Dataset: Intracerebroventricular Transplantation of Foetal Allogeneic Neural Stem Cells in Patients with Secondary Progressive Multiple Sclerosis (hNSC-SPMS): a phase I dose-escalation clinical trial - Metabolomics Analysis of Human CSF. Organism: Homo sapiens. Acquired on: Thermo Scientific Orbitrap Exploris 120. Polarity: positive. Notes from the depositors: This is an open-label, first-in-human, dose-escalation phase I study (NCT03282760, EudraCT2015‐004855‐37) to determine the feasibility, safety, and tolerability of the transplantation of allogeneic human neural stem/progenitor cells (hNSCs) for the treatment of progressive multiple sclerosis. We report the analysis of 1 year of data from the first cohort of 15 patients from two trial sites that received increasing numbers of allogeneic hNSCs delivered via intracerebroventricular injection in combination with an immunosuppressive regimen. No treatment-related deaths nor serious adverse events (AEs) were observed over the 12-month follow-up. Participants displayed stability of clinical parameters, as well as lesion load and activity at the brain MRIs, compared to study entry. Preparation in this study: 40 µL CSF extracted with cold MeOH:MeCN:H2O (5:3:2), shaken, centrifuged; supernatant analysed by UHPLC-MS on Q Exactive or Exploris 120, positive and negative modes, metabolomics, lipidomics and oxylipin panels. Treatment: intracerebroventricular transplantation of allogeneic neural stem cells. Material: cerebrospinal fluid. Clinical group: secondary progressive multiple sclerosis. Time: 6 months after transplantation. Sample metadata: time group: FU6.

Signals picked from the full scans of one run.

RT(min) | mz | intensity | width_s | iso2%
3.71 | 807.165 | 3.5e5 | 5 | -
3.71 | 373.105 | 5.9e4 | 1 | -
3.71 | 766.164 | 3.6e5 | 4 | -
3.71 | 918.166 | 3.3e5 | 4 | -
3.71 | 920.160 | 1.5e5 | 5 | -
3.71 | 382.044 | 1.5e5 | 4 | -
3.71 | 190.071 | 9.4e4 | 4 | -
3.71 | 542.122 | 8.0e4 | 4 | -
3.72 | 535.171 | 2.4e5 | 4 | -
3.72 | 871.158 | 1.5e5 | 4 | -
3.72 | 79.029 | 1.1e5 | 5 | -
3.72 | 300.061 | 1.0e5 | 4 | -
3.72 | 374.098 | 6.9e4 | 4 | -
3.72 | 359.029 | 1.9e5 | 4 | -
3.72 | 298.082 | 1.2e5 | 5 | -
3.72 | 790.247 | 8.8e4 | 5 | -
3.72 | 594.159 | 8.0e4 | 3 | -
3.73 | 917.165 | 5.4e5 | 4 | -
3.73 | 299.062 | 4.8e5 | 4 | -
3.73 | 503.108 | 4.7e5 | 3 | -
3.73 | 850.175 | 4.6e5 | 4 | -
3.73 | 389.112 | 4.0e5 | 4 | -
3.73 | 429.089 | 3.8e5 | 4 | 23
3.73 | 725.163 | 3.7e5 | 3 | 58
3.73 | 248.059 | 3.6e5 | 3 | -
3.73 | 322.078 | 3.1e5 | 4 | -
3.73 | 308.026 | 2.2e5 | 1 | -
3.73 | 765.159 | 2.1e5 | 6 | -
3.73 | 767.163 | 1.9e5 | 5 | -
3.73 | 281.051 | 1.6e5 | 4 | -
3.73 | 808.168 | 1.4e5 | 5 | -
3.73 | 597.224 | 1.1e5 | 1 | -
3.73 | 301.059 | 1.0e5 | 2 | -
3.73 | 299.079 | 9.9e4 | 4 | -
3.73 | 415.037 | 8.9e4 | 3 | -
3.73 | 373.081 | 8.9e4 | 4 | -
3.73 | 249.058 | 6.9e4 | 4 | -
3.73 | 73.047 | 5.4e4 | 2 | -
3.73 | 805.244 | 2.1e5 | 2 | -
3.73 | 809.261 | 1.3e5 | 5 | -
3.73 | 729.162 | 8.1e4 | 2 | -
3.74 | 768.161 | 1.5e5 | 4 | -
3.74 | 82.048 | 7.4e4 | 6 | -
3.74 | 523.134 | 7.2e4 | 2 | -
3.74 | 849.176 | 5.9e5 | 5 | -
3.74 | 851.172 | 3.0e5 | 5 | -
3.74 | 505.105 | 1.2e5 | 3 | -
3.74 | 88.112 | 1.0e5 | 22 | -
3.74 | 751.143 | 9.3e4 | 4 | -
3.75 | 83.060 | 2.4e5 | 1 | -
3.75 | 67.042 | 8.5e4 | 5 | -
3.75 | 391.109 | 6.3e4 | 3 | -
3.75 | 919.160 | 2.5e5 | 5 | -
3.75 | 853.171 | 9.5e4 | 5 | -
3.75 | 747.155 | 5.3e4 | 2 | -
3.75 | 188.092 | 4.9e4 | 2 | -
3.76 | 780.194 | 5.0e5 | 2 | -
3.76 | 777.137 | 2.8e5 | 2 | -
3.76 | 174.128 | 1.8e5 | 5 | -
3.76 | 779.136 | 1.4e5 | 2 | -
3.76 | 808.224 | 1.4e5 | 1 | -
3.76 | 734.223 | 1.0e5 | 2 | -
3.76 | 935.221 | 9.1e4 | 2 | -
3.76 | 110.522 | 7.5e4 | 1 | -
3.76 | 229.141 | 6.9e4 | 4 | -
3.76 | 732.223 | 1.5e5 | 2 | -
3.76 | 127.087 | 9.1e4 | 3 | -
3.76 | 75.100 | 8.5e4 | 3 | -
3.76 | 326.877 | 7.9e4 | 1 | -
3.76 | 752.143 | 5.1e4 | 2 | -
3.77 | 105.043 | 1.7e5 | 3 | -
3.77 | 217.105 | 1.5e5 | 2 | -
3.77 | 745.154 | 1.4e5 | 4 | -
3.77 | 827.243 | 1.2e5 | 2 | -
3.77 | 388.851 | 7.2e4 | 1 | -
3.77 | 582.208 | 6.7e4 | 3 | -
3.77 | 767.136 | 5.0e4 | 2 | -
3.77 | 456.839 | 4.1e4 | 1 | -
3.77 | 536.166 | 1.9e5 | 4 | -
3.77 | 270.978 | 1.7e5 | 2 | -
3.77 | 615.140 | 1.1e5 | 2 | -
3.77 | 383.204 | 1.0e5 | 3 | -
3.77 | 88.076 | 9.2e4 | 2 | -
3.77 | 612.182 | 9.0e4 | 2 | -
3.77 | 818.279 | 7.8e4 | 3 | -
3.77 | 952.303 | 7.4e4 | 1 | -
3.78 | 472.902 | 7.5e5 | 2 | -
3.78 | 707.170 | 4.8e5 | 3 | 48
3.78 | 488.873 | 4.7e5 | 1 | -
3.78 | 676.865 | 3.9e5 | 2 | -
3.78 | 69.045 | 3.8e5 | 3 | -
3.78 | 218.920 | 2.6e5 | 2 | -
3.78 | 760.824 | 2.5e5 | 1 | -
3.78 | 610.185 | 2.5e5 | 3 | -
3.78 | 927.820 | 1.4e5 | 1 | -
3.78 | 896.797 | 1.4e5 | 1 | -
3.78 | 422.882 | 1.4e5 | 2 | -
3.78 | 490.869 | 1.3e5 | 2 | -
3.78 | 353.266 | 1.2e5 | 2 | -
3.78 | 656.226 | 1.0e5 | 2 | -
3.78 | 810.600 | 9.0e4 | 2 | -
3.78 | 694.832 | 8.8e4 | 1 | -
3.78 | 367.245 | 8.5e4 | 2 | -
3.78 | 835.664 | 6.7e4 | 2 | -
3.78 | 291.193 | 5.9e4 | 2 | -
3.78 | 173.078 | 5.2e4 | 1 | -
3.78 | 132.003 | 4.8e4 | 2 | -
3.78 | 216.923 | 7.1e5 | 2 | -
3.78 | 420.885 | 4.6e5 | 2 | -
3.78 | 556.860 | 3.7e5 | 1 | -
3.78 | 352.898 | 3.6e5 | 2 | -
3.78 | 692.835 | 2.8e5 | 1 | -
3.78 | 624.848 | 2.4e5 | 2 | -
3.78 | 541.121 | 1.9e5 | 3 | -
3.78 | 828.811 | 1.9e5 | 1 | -
3.78 | 736.858 | 1.7e5 | 2 | -
3.78 | 135.003 | 1.6e5 | 2 | -
3.78 | 791.846 | 1.5e5 | 1 | -
3.78 | 101.071 | 1.3e5 | 2 | -
3.78 | 558.857 | 1.3e5 | 1 | -
3.78 | 354.895 | 1.3e5 | 1 | -
3.78 | 80.948 | 1.2e5 | 1 | -
3.78 | 812.839 | 1.1e5 | 1 | -
3.78 | 284.910 | 1.0e5 | 2 | -
3.78 | 261.131 | 9.9e4 | 4 | -
3.78 | 598.848 | 8.9e4 | 1 | -
3.78 | 86.097 | 7.2e4 | 2 | -
3.78 | 626.845 | 7.2e4 | 1 | -
3.79 | 744.853 | 4.5e5 | 2 | -
3.79 | 974.814 | 3.0e5 | 1 | -
3.79 | 880.826 | 2.7e5 | 2 | -
3.79 | 804.845 | 2.6e5 | 1 | -
3.79 | 940.821 | 2.4e5 | 1 | -
3.79 | 411.094 | 2.1e5 | 4 | -
3.79 | 948.814 | 2.0e5 | 2 | -
3.79 | 893.827 | 1.6e5 | 1 | -
3.79 | 757.851 | 1.1e5 | 1 | -
3.79 | 114.073 | 1.0e5 | 2 | -
3.79 | 855.208 | 1.0e5 | 2 | -
3.79 | 293.209 | 1.0e5 | 2 | -
3.79 | 693.117 | 9.1e4 | 1 | -
3.79 | 321.240 | 5.6e4 | 2 | -
3.79 | 493.202 | 5.5e4 | 1 | -
3.79 | 922.812 | 4.9e4 | 1 | -
3.79 | 538.145 | 7.1e5 | 3 | 24
3.79 | 124.087 | 4.4e5 | 2 | -
3.79 | 113.071 | 3.9e5 | 3 | -
3.79 | 945.200 | 3.6e5 | 1 | 85
3.79 | 630.192 | 3.2e5 | 7 | -
3.79 | 521.119 | 2.7e5 | 3 | -
3.79 | 535.171 | 2.2e5 | 4 | -
3.79 | 413.885 | 1.9e5 | 2 | -
3.79 | 118.123 | 1.8e5 | 2 | -
3.79 | 590.267 | 1.5e5 | 3 | -
3.79 | 289.177 | 1.4e5 | 1 | -
3.79 | 345.898 | 1.3e5 | 2 | -
3.79 | 818.257 | 1.2e5 | 2 | -
3.79 | 114.066 | 5.7e4 | 3 | -
3.79 | 230.140 | 7.2e5 | 1 | -
3.79 | 105.954 | 5.9e5 | 1 | -
3.79 | 130.159 | 4.8e5 | 1 | -
3.79 | 213.142 | 4.1e5 | 1 | -
3.79 | 165.114 | 3.5e5 | 1 | -
3.79 | 145.979 | 3.4e5 | 1 | -
3.79 | 116.144 | 3.3e5 | 1 | -
3.79 | 224.989 | 2.9e5 | 7 | -
3.79 | 158.096 | 1.9e5 | 2 | -
3.79 | 259.164 | 1.5e5 | 1 | -
3.79 | 147.977 | 1.4e5 | 1 | -
3.79 | 480.157 | 1.1e5 | 2 | -
3.79 | 190.071 | 7.1e4 | 1 | -
3.80 | 209.946 | 5.1e5 | 1 | -
3.80 | 354.932 | 3.6e5 | 3 | -
3.80 | 450.825 | 2.7e5 | 1 | -
3.80 | 168.919 | 2.6e5 | 2 | -
3.80 | 575.106 | 2.6e5 | 3 | -
3.80 | 115.964 | 7.5e5 | 2 | -
3.80 | 119.528 | 6.4e5 | 2 | -
3.80 | 94.546 | 5.1e5 | 2 | -
3.80 | 123.040 | 4.6e5 | 1 | -
3.80 | 94.547 | 4.3e5 | 1 | -
3.80 | 112.517 | 3.8e5 | 2 | -
3.80 | 143.981 | 3.4e5 | 1 | -
3.80 | 145.954 | 3.4e5 | 2 | -
3.80 | 409.065 | 3.3e5 | 1 | -
3.80 | 291.885 | 3.2e5 | 2 | -
3.80 | 355.876 | 3.1e5 | 2 | -
3.80 | 120.526 | 3.0e5 | 1 | -
3.80 | 187.999 | 2.8e5 | 2 | -
3.80 | 314.850 | 2.8e5 | 3 | -
3.80 | 114.558 | 2.7e5 | 1 | -
3.80 | 113.528 | 2.0e5 | 4 | -
3.80 | 204.020 | 2.0e5 | 1 | -
3.80 | 409.820 | 1.4e5 | 2 | -
3.80 | 208.015 | 1.4e5 | 2 | -
3.80 | 391.091 | 1.2e5 | 1 | -
3.81 | 132.035 | 7.2e5 | 2 | -
3.81 | 226.012 | 7.1e5 | 2 | -
3.81 | 167.986 | 6.6e5 | 1 | -
3.81 | 271.917 | 6.0e5 | 2 | -
